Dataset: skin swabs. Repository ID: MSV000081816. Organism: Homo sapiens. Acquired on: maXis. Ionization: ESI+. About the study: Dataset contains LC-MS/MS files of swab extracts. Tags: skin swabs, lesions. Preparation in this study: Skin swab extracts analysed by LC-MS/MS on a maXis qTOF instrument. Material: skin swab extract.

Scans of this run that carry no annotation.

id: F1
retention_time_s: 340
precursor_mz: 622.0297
Mz: [87.046, 172.119, 177.110, 209.161, 221.194, 226.095, 233.161, 251.940, 253.145, 268.923, 278.941, 289.934, 291.939, 292.005, 305.154, 325.143, 328.982, 329.201, 338.174, 351.197, 361.269, 362.294, 368.134, 415.979, 440.163, 455.984, 539.999, 576.346, 613.400, 615.372, 618.418, 619.265, 619.415, 620.420, 620.475, 622.028]
height: [88, 44, 44, 64, 45, 47, 51, 86, 43, 43, 44, 51, 57, 50, 87, 64, 48, 47, 52, 48, 52, 42, 52, 65, 47, 56, 86, 56, 56, 83, 81, 44, 176, 158, 53, 999]

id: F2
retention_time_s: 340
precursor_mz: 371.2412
Mz: [157.119, 189.027, 235.156, 281.228, 283.112, 325.200, 327.874, 328.209, 329.121, 329.212, 330.187, 354.209, 355.217, 369.344, 369.426, 371.240]
height: [99, 77, 118, 71, 94, 73, 93, 131, 55, 77, 97, 73, 92, 66, 160, 999]

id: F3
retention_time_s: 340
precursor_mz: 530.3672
Mz: [87.045, 103.076, 159.089, 177.108, 189.048, 196.100, 217.103, 228.117, 230.085, 273.152, 305.152, 319.234, 327.206, 329.159, 329.217, 337.174, 343.187, 344.167, 359.220, 367.225, 369.118, 375.152, 391.161, 426.104, 487.225, 492.280, 507.075, 510.172, 511.103, 512.387, 513.381, 521.816, 523.133, 524.199, 528.410, 530.366]
height: [45, 39, 30, 48, 56, 33, 76, 98, 41, 37, 44, 43, 59, 54, 48, 30, 65, 39, 53, 31, 49, 47, 29, 29, 35, 28, 34, 42, 31, 45, 59, 33, 35, 36, 99, 999]

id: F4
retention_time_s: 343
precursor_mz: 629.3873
Mz: [117.092, 119.086, 133.090, 135.102, 177.113, 187.112, 193.045, 207.052, 211.149, 213.123, 237.069, 239.174, 241.177, 243.134, 254.144, 255.208, 255.245, 269.189, 271.204, 273.221, 297.186, 307.323, 315.195, 316.200, 317.211, 319.225, 319.263, 322.136, 377.099, 416.261, 440.166, 480.230, 495.159, 583.961, 626.401, 627.409]
height: [46, 26, 32, 25, 27, 171, 22, 26, 24, 24, 25, 27, 25, 28, 30, 29, 22, 58, 27, 34, 23, 21, 999, 215, 181, 65, 22, 25, 23, 23, 24, 22, 26, 25, 25, 22]

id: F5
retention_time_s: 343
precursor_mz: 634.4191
Mz: [133.088, 133.097, 158.086, 175.096, 188.104, 194.049, 194.117, 219.122, 236.014, 259.114, 271.106, 271.199, 284.131, 293.201, 311.134, 315.157, 315.205, 315.240, 316.199, 317.212, 318.212, 319.225, 321.170, 325.164, 333.181, 405.252, 411.098, 459.221, 557.393, 571.406, 589.176, 590.169, 626.325, 631.347, 632.341, 632.386]
height: [162, 237, 173, 162, 222, 123, 158, 134, 171, 200, 222, 162, 230, 182, 222, 215, 180, 140, 507, 705, 147, 999, 140, 147, 257, 138, 173, 226, 178, 143, 160, 182, 127, 419, 294, 382]

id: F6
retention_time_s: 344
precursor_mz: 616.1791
Mz: [115.076, 169.016, 191.129, 194.127, 195.013, 223.883, 224.129, 250.182, 260.055, 292.173, 293.207, 295.214, 297.204, 298.211, 303.229, 315.188, 320.135, 345.182, 368.238, 450.216, 457.073, 483.136, 498.012, 498.154, 499.149, 500.147, 537.147, 542.125, 555.173, 557.157, 557.231, 558.165, 576.073, 599.388, 614.380, 616.178]
height: [83, 76, 95, 117, 104, 107, 98, 84, 150, 89, 161, 92, 148, 78, 125, 88, 88, 83, 111, 100, 76, 87, 103, 471, 85, 83, 84, 116, 90, 579, 84, 226, 98, 147, 154, 999]

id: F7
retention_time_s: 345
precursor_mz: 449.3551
Mz: [107.068, 140.071, 142.937, 143.084, 163.082, 167.124, 212.236, 213.068, 213.237, 220.026, 243.205, 255.239, 256.267, 321.211, 329.026, 331.158, 373.129, 385.236, 402.052, 402.256, 403.031, 404.145, 406.289, 406.355, 407.357, 408.078, 408.356, 430.177, 430.293, 438.196, 449.358]
height: [88, 85, 95, 93, 113, 126, 163, 89, 89, 129, 108, 76, 75, 108, 39, 88, 76, 66, 21, 95, 75, 89, 63, 999, 135, 76, 91, 140, 59, 88, 545]

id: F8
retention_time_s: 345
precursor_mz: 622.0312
Mz: [87.046, 132.117, 212.918, 220.144, 228.122, 252.937, 256.213, 271.172, 282.977, 291.950, 299.143, 299.165, 305.162, 313.211, 324.109, 331.948, 339.196, 341.207, 351.963, 353.230, 413.101, 477.992, 491.223, 506.235, 517.206, 519.076, 540.002, 541.257, 558.010, 559.357, 573.022, 581.148, 618.163, 619.400, 620.385, 622.027]
height: [67, 81, 49, 59, 70, 69, 57, 57, 65, 60, 44, 55, 48, 62, 44, 87, 61, 59, 45, 44, 43, 118, 56, 59, 79, 48, 81, 73, 55, 48, 44, 53, 45, 107, 54, 999]

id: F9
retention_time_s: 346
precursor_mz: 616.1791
Mz: [89.059, 125.030, 133.088, 140.066, 193.049, 212.036, 234.016, 238.165, 256.115, 289.182, 297.200, 321.224, 341.250, 396.272, 398.110, 423.309, 456.095, 474.937, 483.127, 484.122, 492.962, 497.150, 498.155, 543.149, 544.486, 551.290, 553.325, 557.167, 558.168, 573.993, 577.193, 580.351, 613.395, 614.389, 614.439, 616.181]
height: [280, 129, 187, 185, 167, 152, 136, 115, 192, 122, 308, 192, 127, 176, 125, 157, 116, 127, 157, 129, 122, 423, 220, 164, 125, 130, 118, 275, 396, 116, 152, 238, 143, 247, 312, 999]

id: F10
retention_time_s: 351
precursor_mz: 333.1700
Mz: [109.104, 121.104, 151.147, 171.079, 171.111, 193.124, 195.126, 205.123, 211.151, 239.171, 239.231, 240.272, 245.225, 253.180, 253.214, 253.293, 254.216, 269.200, 270.242, 271.210, 272.202, 277.211, 281.189, 289.211, 294.212, 294.308, 298.044, 309.212, 314.276, 317.190, 331.202, 331.274, 333.170]
height: [87, 79, 63, 68, 80, 97, 34, 107, 44, 76, 81, 56, 71, 63, 999, 32, 80, 17, 72, 30, 80, 55, 59, 48, 78, 133, 47, 60, 83, 47, 52, 82, 83]

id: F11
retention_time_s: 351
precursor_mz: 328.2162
Mz: [114.127, 143.020, 152.063, 153.063, 168.053, 175.147, 187.103, 215.026, 228.094, 229.093, 231.232, 231.263, 233.033, 234.034, 237.147, 244.082, 245.149, 248.255, 249.267, 251.051, 252.051, 267.186, 292.077, 301.227, 307.222, 308.962, 326.284, 328.215]
height: [174, 252, 246, 153, 363, 86, 42, 345, 104, 306, 999, 174, 804, 200, 195, 49, 239, 643, 221, 239, 145, 122, 156, 143, 197, 99, 249, 244]

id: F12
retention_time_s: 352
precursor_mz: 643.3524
Mz: [101.058, 103.078, 133.087, 161.059, 175.096, 191.103, 230.108, 243.175, 248.257, 253.214, 254.217, 255.227, 263.169, 265.203, 269.188, 294.242, 295.245, 319.226, 320.232, 325.250, 327.077, 332.207, 333.170, 334.182, 357.218, 361.222, 374.198, 375.191, 405.753, 409.296, 467.320, 501.763, 505.310, 624.478, 625.384, 640.403]
height: [36, 24, 17, 21, 17, 17, 21, 19, 21, 999, 183, 19, 19, 19, 30, 85, 17, 201, 52, 17, 54, 27, 67, 24, 21, 17, 38, 19, 23, 17, 23, 17, 19, 17, 18, 31]

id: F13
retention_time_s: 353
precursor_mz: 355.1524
Mz: [75.027, 100.118, 133.085, 142.936, 149.105, 170.201, 193.120, 207.109, 234.103, 302.212, 310.199, 310.308, 313.290, 325.164, 329.230, 331.227, 331.308, 332.094, 333.872, 337.215, 353.042, 353.307, 355.150]
height: [173, 188, 150, 282, 141, 139, 98, 200, 143, 93, 91, 37, 314, 41, 58, 39, 360, 58, 93, 123, 98, 98, 999]

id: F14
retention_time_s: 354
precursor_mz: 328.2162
Mz: [89.042, 89.066, 121.099, 131.107, 169.193, 187.152, 207.119, 223.111, 231.230, 232.234, 247.190, 248.255, 265.128, 283.165, 310.293, 313.189, 326.308, 326.351]
height: [357, 176, 161, 210, 210, 265, 728, 164, 999, 236, 115, 544, 115, 222, 256, 141, 98, 181]

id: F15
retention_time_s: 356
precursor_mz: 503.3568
Mz: [101.057, 103.073, 115.093, 133.087, 144.110, 163.110, 165.087, 177.111, 182.075, 187.147, 192.038, 205.075, 208.094, 215.179, 245.175, 254.145, 254.247, 261.128, 263.167, 289.252, 296.194, 341.197, 356.169, 367.141, 374.181, 393.205, 415.251, 436.283, 437.167, 437.225, 451.250, 456.328, 459.292, 483.325, 501.296, 503.354]
height: [30, 43, 50, 32, 44, 32, 34, 42, 27, 44, 32, 27, 38, 37, 38, 49, 27, 35, 25, 30, 60, 44, 50, 31, 30, 63, 48, 40, 29, 34, 28, 29, 35, 32, 34, 999]

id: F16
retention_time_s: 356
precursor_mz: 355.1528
Mz: [90.066, 99.058, 127.159, 160.011, 195.079, 195.125, 207.076, 223.113, 291.150, 293.260, 294.246, 307.228, 313.185, 315.155, 329.985, 331.194, 331.306, 332.300, 333.338, 337.284, 338.216, 342.243, 353.252, 355.157]
height: [202, 54, 229, 115, 121, 280, 182, 132, 47, 101, 72, 150, 99, 204, 103, 63, 90, 144, 133, 121, 135, 87, 87, 999]

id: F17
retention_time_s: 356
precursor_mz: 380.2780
Mz: [95.083, 105.065, 123.118, 151.111, 171.121, 185.086, 190.172, 191.143, 205.075, 239.146, 240.232, 253.212, 255.206, 258.151, 264.166, 271.199, 274.207, 279.056, 282.186, 292.200, 293.138, 301.223, 313.202, 316.701, 319.225, 320.225, 323.194, 335.195, 336.220, 341.207, 346.208, 347.180, 357.707, 359.239, 375.091, 375.191]
height: [68, 72, 87, 72, 79, 85, 93, 61, 97, 58, 56, 72, 186, 119, 94, 58, 74, 80, 76, 71, 49, 189, 91, 123, 437, 76, 57, 67, 68, 999, 58, 49, 130, 86, 71, 52]

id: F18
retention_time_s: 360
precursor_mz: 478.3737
Mz: [212.238, 240.232, 241.234, 242.244, 284.259, 434.347, 435.348, 450.375, 451.380, 478.374]
height: [36, 999, 203, 17, 11, 49, 10, 45, 16, 587]

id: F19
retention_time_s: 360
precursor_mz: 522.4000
Mz: [85.098, 133.090, 212.238, 228.118, 240.231, 241.234, 242.242, 328.277, 416.330, 478.374, 479.377, 494.408, 495.410, 522.400]
height: [15, 14, 54, 10, 999, 175, 12, 12, 10, 160, 65, 27, 15, 716]

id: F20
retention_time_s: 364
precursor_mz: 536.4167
Mz: [85.098, 133.085, 172.179, 183.101, 194.051, 211.134, 240.229, 254.247, 255.248, 255.305, 256.254, 274.163, 317.269, 320.164, 328.280, 366.269, 370.191, 426.348, 472.348, 481.335, 488.343, 492.384, 493.331, 493.394, 494.340, 494.403, 495.349, 502.271, 522.405, 536.418]
height: [19, 20, 19, 15, 23, 21, 16, 999, 171, 13, 12, 20, 18, 25, 17, 15, 13, 15, 13, 14, 17, 86, 12, 19, 31, 16, 17, 10, 50, 213]

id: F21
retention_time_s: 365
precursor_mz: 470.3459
Mz: [131.087, 133.101, 159.116, 159.138, 161.139, 163.147, 173.131, 175.146, 177.162, 179.143, 185.134, 187.151, 189.162, 199.145, 201.160, 213.161, 215.177, 217.100, 219.171, 229.153, 235.170, 237.185, 247.166, 254.257, 261.181, 272.155, 327.228, 359.203, 407.333, 425.338, 435.324, 436.338, 453.336, 454.336, 464.816, 470.344]
height: [21, 38, 26, 21, 35, 30, 24, 26, 22, 21, 41, 51, 78, 21, 95, 21, 31, 47, 211, 24, 22, 28, 106, 32, 27, 24, 27, 38, 52, 38, 86, 40, 134, 79, 21, 999]

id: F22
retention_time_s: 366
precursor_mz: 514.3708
Mz: [89.059, 93.068, 117.094, 133.086, 163.098, 165.090, 166.072, 175.151, 177.111, 185.154, 187.146, 201.170, 203.184, 205.194, 231.084, 233.071, 234.096, 261.184, 277.212, 311.204, 375.307, 393.312, 403.226, 411.319, 421.309, 425.338, 439.329, 453.335, 457.329, 471.341, 472.351, 485.320, 511.348, 512.345, 512.742, 514.375]
height: [122, 96, 78, 155, 75, 224, 91, 161, 177, 81, 358, 76, 168, 119, 81, 103, 87, 84, 112, 82, 75, 307, 189, 202, 113, 186, 75, 113, 362, 605, 96, 81, 109, 104, 82, 999]

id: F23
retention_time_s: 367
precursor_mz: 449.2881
Mz: [132.069, 163.146, 177.040, 185.146, 207.125, 225.054, 254.247, 262.123, 273.240, 285.143, 287.188, 320.321, 329.177, 347.208, 349.127, 359.193, 363.147, 370.180, 371.167, 377.195, 378.199, 388.179, 392.217, 393.164, 395.290, 397.300, 409.137, 411.302, 422.152, 424.223, 427.152, 428.986, 438.294, 446.282, 447.265, 449.288]
height: [53, 83, 75, 68, 48, 46, 38, 47, 55, 59, 39, 51, 242, 82, 40, 61, 64, 46, 47, 39, 57, 56, 52, 52, 65, 38, 110, 49, 52, 57, 67, 52, 39, 73, 82, 999]

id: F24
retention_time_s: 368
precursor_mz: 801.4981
Mz: [169.082, 189.041, 214.133, 221.146, 248.069, 271.149, 277.217, 287.171, 296.040, 303.012, 332.190, 341.199, 343.223, 371.162, 378.190, 383.162, 398.291, 399.258, 417.658, 419.232, 429.354, 457.230, 481.395, 483.333, 522.138, 558.335, 578.596, 640.358, 673.419, 689.362, 729.404, 785.530, 797.541, 797.969, 799.561, 801.494]
height: [25, 20, 28, 33, 25, 47, 20, 23, 20, 29, 34, 30, 46, 37, 25, 24, 23, 25, 39, 32, 20, 35, 26, 24, 33, 22, 47, 21, 21, 35, 76, 21, 19, 72, 55, 999]

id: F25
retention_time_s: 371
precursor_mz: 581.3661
Mz: [89.061, 103.042, 117.081, 131.106, 145.126, 147.074, 165.109, 166.099, 177.109, 183.188, 186.088, 187.108, 193.049, 216.104, 221.141, 249.165, 277.211, 293.184, 320.298, 326.067, 341.275, 385.287, 399.259, 429.338, 437.187, 443.233, 466.310, 474.876, 484.243, 509.263, 510.271, 562.397, 563.330, 578.346, 578.420, 581.365]
height: [23, 30, 29, 38, 18, 18, 20, 32, 33, 19, 31, 25, 20, 21, 47, 21, 17, 21, 21, 23, 54, 18, 30, 22, 18, 27, 36, 24, 25, 44, 19, 16, 18, 30, 39, 999]

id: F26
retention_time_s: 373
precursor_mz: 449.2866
Mz: [103.078, 147.098, 147.116, 159.118, 161.079, 188.128, 189.162, 191.125, 192.140, 199.095, 215.207, 227.198, 229.216, 234.946, 239.237, 240.230, 252.930, 254.245, 263.186, 268.136, 269.195, 271.286, 281.238, 293.191, 333.200, 339.141, 344.172, 349.286, 362.712, 366.311, 368.145, 431.313, 440.781, 446.339, 447.258, 449.287]
height: [52, 71, 49, 45, 41, 69, 39, 44, 40, 46, 89, 40, 87, 40, 40, 82, 43, 51, 29, 45, 52, 27, 29, 54, 30, 38, 35, 49, 46, 39, 46, 47, 65, 34, 38, 999]

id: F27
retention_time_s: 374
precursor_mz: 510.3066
Mz: [89.060, 127.149, 138.092, 147.093, 159.056, 171.173, 192.133, 209.120, 220.214, 221.143, 227.199, 287.257, 298.197, 320.194, 353.270, 373.198, 385.293, 385.398, 385.458, 386.257, 386.296, 387.290, 388.305, 412.294, 421.241, 429.319, 429.514, 430.326, 431.295, 431.329, 432.352, 465.249, 495.392, 507.296, 507.804, 508.332]
height: [29, 45, 42, 33, 25, 63, 38, 29, 27, 26, 54, 29, 26, 26, 31, 32, 865, 27, 31, 32, 176, 38, 31, 27, 27, 999, 25, 318, 27, 26, 41, 311, 48, 34, 71, 29]

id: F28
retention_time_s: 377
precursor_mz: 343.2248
Mz: [85.098, 89.059, 95.088, 163.064, 169.102, 177.115, 183.112, 209.097, 211.157, 259.030, 294.877, 301.135, 301.223, 305.975, 325.189, 325.221, 326.212, 327.232, 341.152, 341.265, 341.298, 343.228]
height: [144, 339, 268, 218, 212, 236, 236, 242, 215, 59, 280, 156, 189, 47, 115, 224, 171, 165, 189, 192, 233, 999]

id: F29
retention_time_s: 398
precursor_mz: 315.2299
Mz: [169.152, 171.170, 177.161, 213.028, 269.190, 279.233, 288.080, 299.162, 313.178, 313.247, 313.338, 315.230]
height: [54, 48, 17, 54, 55, 42, 48, 53, 59, 68, 63, 999]

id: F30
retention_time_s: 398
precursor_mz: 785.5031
Mz: [177.112, 242.164, 242.208, 258.136, 259.119, 312.147, 326.885, 327.235, 333.165, 347.171, 347.200, 359.074, 407.167, 419.348, 426.222, 436.230, 439.763, 454.193, 461.126, 487.219, 489.364, 497.349, 521.402, 538.377, 549.096, 661.436, 673.350, 685.373, 725.434, 725.482, 781.538, 782.527, 782.980, 783.488, 783.570, 785.500]
height: [12, 14, 11, 14, 15, 14, 14, 17, 13, 11, 16, 17, 12, 13, 16, 14, 15, 13, 16, 20, 14, 14, 11, 11, 12, 11, 13, 26, 18, 12, 22, 23, 11, 11, 15, 999]
